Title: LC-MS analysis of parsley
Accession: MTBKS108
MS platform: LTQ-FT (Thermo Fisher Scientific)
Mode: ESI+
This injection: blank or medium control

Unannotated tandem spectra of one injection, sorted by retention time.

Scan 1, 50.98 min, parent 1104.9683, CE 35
vs (> 50 %): m/z 932.6108	1068.9045

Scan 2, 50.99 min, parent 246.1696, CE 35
vs (> 50 %): m/z 204.8515	228.8377
m (5–20 %): m/z 211.0686	222.9747
w (≤ 5 %): m/z 120.0862	183.1942	201.2337	215.0254	224.9959

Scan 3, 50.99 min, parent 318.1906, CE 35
vs (> 50 %): m/z 300.1552	301.0002
s (20–50 %): m/z 254.9258	283.0769
m (5–20 %): m/z 109.0157	122.8969	182.8812	234.0679	237.1284	253.8167	262.2265	268.8539	272.0100	272.7164
w (≤ 5 %): m/z 97.0473	112.8711	115.0909	130.0188	139.1411	140.1169	168.9446	173.1311	178.0150	199.2561	209.1105	225.2339	241.1765	247.2622	257.1842	258.8483	261.3114	274.8825	277.0518	287.0294	293.3013

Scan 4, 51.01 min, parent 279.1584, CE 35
vs (> 50 %): m/z 149.0071	261.1421
s (20–50 %): m/z 221.1217	232.8032	235.0803	237.8495	243.1115	263.1832
m (5–20 %): m/z 101.0701	109.0551	123.0753	163.0306	167.0302	175.0750	181.0536	193.1971	201.1246	202.9219	209.1068	243.8157	262.0496
w (≤ 5 %): m/z 91.0963	105.0030	106.9319	112.9055	145.0969	151.0927	158.8047	177.1743	178.7950	206.8560	223.2062	246.8903	249.2104	256.1893	259.2421

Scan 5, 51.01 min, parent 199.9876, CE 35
vs (> 50 %): m/z 158.8769
m (5–20 %): m/z 182.0500
w (≤ 5 %): m/z 107.9830	111.9478

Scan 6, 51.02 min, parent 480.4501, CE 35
vs (> 50 %): m/z 444.0833	462.0572	463.2277
s (20–50 %): m/z 178.2227	182.7992	195.2229	421.4206	423.0799	424.9865	427.0608	435.3334
m (5–20 %): m/z 155.1992	169.1548	177.1237	219.1631	222.2197	238.9482	241.1619	243.0233	252.7949	281.1398	286.7078	293.1798	323.2594	330.1353	333.7632	338.1481	393.4066	399.3813	400.8077	433.6830	437.9798	444.8214	448.7531	451.6888
w (≤ 5 %): m/z 337.1696

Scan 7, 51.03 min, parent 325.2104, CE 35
vs (> 50 %): m/z 269.2480
s (20–50 %): m/z 268.1544
m (5–20 %): m/z 307.2107
w (≤ 5 %): m/z 213.0580	279.0091

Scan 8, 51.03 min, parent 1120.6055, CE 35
vs (> 50 %): m/z 1104.4736

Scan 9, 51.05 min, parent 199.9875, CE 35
vs (> 50 %): m/z 158.9776
m (5–20 %): m/z 182.1053
w (≤ 5 %): m/z 68.8928	82.9790	83.9698	97.0810	98.0192	107.9246	163.1357	176.8700

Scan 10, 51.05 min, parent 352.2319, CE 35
vs (> 50 %): m/z 334.1768
s (20–50 %): m/z 288.8043
m (5–20 %): m/z 111.0401	113.0568	114.9809	123.0761	141.0859	181.1183	286.7429	310.9643	316.3076	334.9295
w (≤ 5 %): m/z 102.8672	137.0823	153.0070	155.0349	161.0711	197.9973	251.9826	258.7744	262.9622	276.2586	277.8126	282.2280	296.0247	308.1594	310.3196	336.2347

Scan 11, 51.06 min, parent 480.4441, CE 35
vs (> 50 %): m/z 434.7926	463.0535
s (20–50 %): m/z 392.0992	398.9333	421.0975	433.9853	437.8557	439.3820	444.4079	462.0568
m (5–20 %): m/z 165.9270	176.0937	177.0604	194.9680	212.8595	232.9488	236.1979	253.1813	264.9529	278.9396	287.2301	306.9452	345.7638	354.3493	379.2955	385.2940	388.1194	393.2336	407.0160	416.3623	417.0615	420.2219	423.3170	436.9590	445.3293	465.3088

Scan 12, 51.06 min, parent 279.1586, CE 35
vs (> 50 %): m/z 204.8418
s (20–50 %): m/z 149.0476	261.1828
m (5–20 %): m/z 221.2206	232.8394	235.0309
w (≤ 5 %): m/z 95.1132	124.9430	134.9981	169.0807	179.0114	192.9981	201.1555	223.0075	238.1273	243.1710	243.9344	262.9835

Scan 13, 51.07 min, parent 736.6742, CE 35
vs (> 50 %): m/z 588.4099	635.8814	637.7318	655.1607	674.9654
s (20–50 %): m/z 369.6707	658.1314	689.6241	693.2955	715.9794	717.0307

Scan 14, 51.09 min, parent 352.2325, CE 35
vs (> 50 %): m/z 334.1802
s (20–50 %): m/z 288.7564
m (5–20 %): m/z 123.0469	178.9469	182.0086	225.8424	287.8977	294.0237	311.0671	316.7636	335.0713
w (≤ 5 %): m/z 101.0763	106.9574	111.1230	131.0467	136.9258	171.1091	181.2061	183.9562	207.8986	220.2322	222.1052	254.9843	257.9521	275.2287	276.2235	282.1359	303.1993	305.9855	332.1868

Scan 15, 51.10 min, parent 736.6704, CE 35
vs (> 50 %): m/z 495.0193	587.9654	673.9328	675.5899

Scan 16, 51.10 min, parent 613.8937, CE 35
vs (> 50 %): m/z 554.6773	569.3309	578.2615	595.2964	596.4146
s (20–50 %): m/z 277.0433	341.2893	351.4246	403.1788	413.7101	559.0302	566.9922	575.7490	577.4296	604.5475
m (5–20 %): m/z 208.8677

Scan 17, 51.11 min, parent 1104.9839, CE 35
vs (> 50 %): m/z 1020.3040

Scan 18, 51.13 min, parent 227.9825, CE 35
vs (> 50 %): m/z 186.8708
m (5–20 %): m/z 169.0953	209.1141	210.0882	211.1188
w (≤ 5 %): m/z 109.0031	170.0577	181.9798	191.1889	193.1900	198.7888	206.9862

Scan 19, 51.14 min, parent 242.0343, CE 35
vs (> 50 %): m/z 200.9123	224.1246
s (20–50 %): m/z 205.1514	223.1157
m (5–20 %): m/z 80.9702	120.9679	125.8468	127.1579	131.1448	134.9411	149.0500	170.9888	183.1716	184.1237	185.0544	197.2512	199.0659	225.0419
w (≤ 5 %): m/z 82.9815	85.1079	116.0341	116.9623	122.9190	138.0437	138.9762	146.0962	187.1922	193.9408	196.0483	203.9382	205.9323	209.9927	212.9528

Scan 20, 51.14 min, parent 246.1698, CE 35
vs (> 50 %): m/z 204.9213	229.1025
s (20–50 %): m/z 228.2417
m (5–20 %): m/z 182.9218	211.0906	222.9157
w (≤ 5 %): m/z 164.0613	200.2137	214.2563	217.1373

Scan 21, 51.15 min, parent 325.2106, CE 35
vs (> 50 %): m/z 269.1480
s (20–50 %): m/z 268.1341
w (≤ 5 %): m/z 213.0876	267.1360	279.0768	306.8147

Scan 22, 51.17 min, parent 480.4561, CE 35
vs (> 50 %): m/z 444.6980	461.7809	462.8199
s (20–50 %): m/z 250.3079	293.0187	404.3581	417.1899	423.4475	433.8969	456.9593	463.4471
m (5–20 %): m/z 150.9867	267.1958	356.9706	361.1701	393.1362	406.3459	420.5123	421.3196	434.8806	443.7562	452.9542

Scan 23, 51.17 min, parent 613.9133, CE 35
vs (> 50 %): m/z 316.8901	397.2841	540.3343	541.4542	554.8509	571.6096	596.2473
s (20–50 %): m/z 255.2906	310.1595	358.2617	405.1183	413.3861	531.5677	575.6600	581.8578	595.0973	597.1076
m (5–20 %): m/z 425.2617

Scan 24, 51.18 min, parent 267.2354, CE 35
vs (> 50 %): m/z 249.1869
s (20–50 %): m/z 209.1065
m (5–20 %): m/z 94.9470	109.0253	121.1368	122.8814	127.0888	151.1320	169.0489	175.1109	179.0953	182.9122	193.1709	207.0112	208.0077	211.0435	221.0519	239.1430	250.1145	250.9574
w (≤ 5 %): m/z 83.0843	101.0901	177.1764	191.0323	202.9980	218.8100	226.7935	231.2375

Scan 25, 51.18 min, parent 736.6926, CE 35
vs (> 50 %): m/z 567.0606	588.1530	638.1812	690.1400
s (20–50 %): m/z 690.9882	719.0876
m (5–20 %): m/z 343.0599

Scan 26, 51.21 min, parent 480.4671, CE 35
vs (> 50 %): m/z 445.1310	463.2055
m (5–20 %): m/z 162.8692	165.1684	178.9886	261.0598	281.0352	286.3437	291.3104	313.3273	317.0406	325.1186	350.3007	374.0422	406.7670	416.0881	418.0716	420.0993	427.2466	434.1683	439.2528	439.9598	446.3419	448.7324	460.8046	462.4348	465.2954

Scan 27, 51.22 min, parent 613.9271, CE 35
vs (> 50 %): m/z 357.1399	425.2956	541.2996	556.2105	578.1048	587.4630	595.4249	599.7024
s (20–50 %): m/z 252.1666	269.0885	415.3273	456.2070	528.8619	551.2608	569.8216	579.8945	596.0300	597.3177
m (5–20 %): m/z 473.0286

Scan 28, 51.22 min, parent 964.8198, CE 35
vs (> 50 %): m/z 907.0300	929.5413
s (20–50 %): m/z 830.8810

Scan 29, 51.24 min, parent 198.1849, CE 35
vs (> 50 %): m/z 82.9155	94.9188	96.9336
s (20–50 %): m/z 68.9274	78.9196	81.0297	92.9974	99.9958	106.9163	111.0560	113.9908	120.9986	124.9512	128.0160	180.1105
m (5–20 %): m/z 67.0165	70.9894	71.9817	85.0527	85.8815	91.0046	98.0107	109.0450	110.0776	123.0881	135.0512	138.0028	138.9853	142.0847	163.2002	181.1455
w (≤ 5 %): m/z 84.0295	95.9518	98.9499	105.1285	156.9369

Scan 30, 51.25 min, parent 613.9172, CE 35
vs (> 50 %): m/z 560.9040	595.0205
s (20–50 %): m/z 197.2074	358.1720	413.1307	525.2896	533.7299	551.4931	590.3100
m (5–20 %): m/z 334.7766	357.4399	440.2623	537.7581	568.2791

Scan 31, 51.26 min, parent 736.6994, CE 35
vs (> 50 %): m/z 636.5517	663.9358	687.6252	692.1115	718.1789
s (20–50 %): m/z 700.1987

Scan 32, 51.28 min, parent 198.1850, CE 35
vs (> 50 %): m/z 68.9412	80.9387	82.9111	96.9229	107.0097	121.0339
s (20–50 %): m/z 78.9759	85.9986	92.9859	94.9594	99.8583	110.9159	113.9618	128.1109	180.1352
m (5–20 %): m/z 66.9712	70.9430	72.0119	84.9844	109.0480	110.1462	124.0444	124.9732	134.9854	138.1407	142.0481	156.0580	163.1937	181.0715
w (≤ 5 %): m/z 84.0881	98.9409	115.9786	123.1158	139.0807	140.0604	156.8978

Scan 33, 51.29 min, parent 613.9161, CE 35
vs (> 50 %): m/z 253.2382	294.9377	328.3141	569.9906	597.5627
s (20–50 %): m/z 227.1835	327.2494	357.3994	363.2408	454.1938	469.3106	513.3989	585.6182	595.3589	601.6472
m (5–20 %): m/z 373.1305	555.5947

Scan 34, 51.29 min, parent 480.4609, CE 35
vs (> 50 %): m/z 160.9936	348.2496	365.1484	398.9788	444.9892	462.1818	463.0393
s (20–50 %): m/z 211.0498	291.3621	327.9954	351.9010	356.3338	401.0618	417.2671	421.2226	434.9687	444.2988	460.1649
m (5–20 %): m/z 141.0757	165.0605	171.2176	253.0965	283.3401	326.8997	329.3369	420.4792	427.3542

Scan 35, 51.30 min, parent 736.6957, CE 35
vs (> 50 %): m/z 699.8747	718.1332
s (20–50 %): m/z 573.1905	645.9129	668.1177	692.8571
m (5–20 %): m/z 465.2640	736.6933

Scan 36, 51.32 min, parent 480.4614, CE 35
vs (> 50 %): m/z 267.1543	334.2258	462.3341	463.1621
s (20–50 %): m/z 338.0240	339.3872	379.2039	416.8044	421.1049	434.1098	445.3002	452.7027
m (5–20 %): m/z 142.8995	181.0831	191.2057	207.1787	208.7751	215.0795	255.1100	273.1967	296.8845	318.3118	374.2642	375.3492	421.9393	423.3954	439.1781	444.2579	453.7872	454.3915	464.3578
w (≤ 5 %): m/z 367.9948	392.1934

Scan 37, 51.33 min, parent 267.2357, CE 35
vs (> 50 %): m/z 249.1322
s (20–50 %): m/z 209.0176	231.2928	250.2938
m (5–20 %): m/z 96.9844	109.0775	111.1126	122.9380	136.8373	150.9660	153.1283	169.0736	179.0812	210.8911	225.2540	235.0619	239.1623	251.2319	258.2090
w (≤ 5 %): m/z 78.9536	81.0367	121.1502	124.9136	135.1579	151.9630	161.0837	171.0302	181.9955	189.0869	194.9791	207.1758	223.0085	226.0257	232.1223	236.9929	253.0660

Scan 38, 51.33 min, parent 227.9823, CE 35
vs (> 50 %): m/z 186.9132
m (5–20 %): m/z 175.1833	209.1235	210.0658	211.0868
w (≤ 5 %): m/z 135.0342	169.0047	169.9250	191.0830	192.1130	225.9023

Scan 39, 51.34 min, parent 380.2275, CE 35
vs (> 50 %): m/z 320.3263	333.8455	335.3186	339.1614	361.8780	363.3613
s (20–50 %): m/z 123.1058	156.8751	165.0306	167.1541	169.0754	181.2098	283.0790	292.2513	315.1238	321.0766	343.9502	372.1919
m (5–20 %): m/z 124.9667	148.8674	155.0054	220.0427	248.0748	251.2507	252.2316	252.9669	266.1855	278.1769	294.7609	298.7589	318.7542	336.2333	342.1915

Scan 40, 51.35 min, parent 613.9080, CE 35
vs (> 50 %): m/z 581.5973	601.9756
s (20–50 %): m/z 267.9722	312.9924	325.2909	356.3020	467.3426	567.7736	577.6357	583.3275	586.4105	595.2697
m (5–20 %): m/z 267.0706	365.2724	398.8809	472.2356	516.0030	523.2115	596.3210
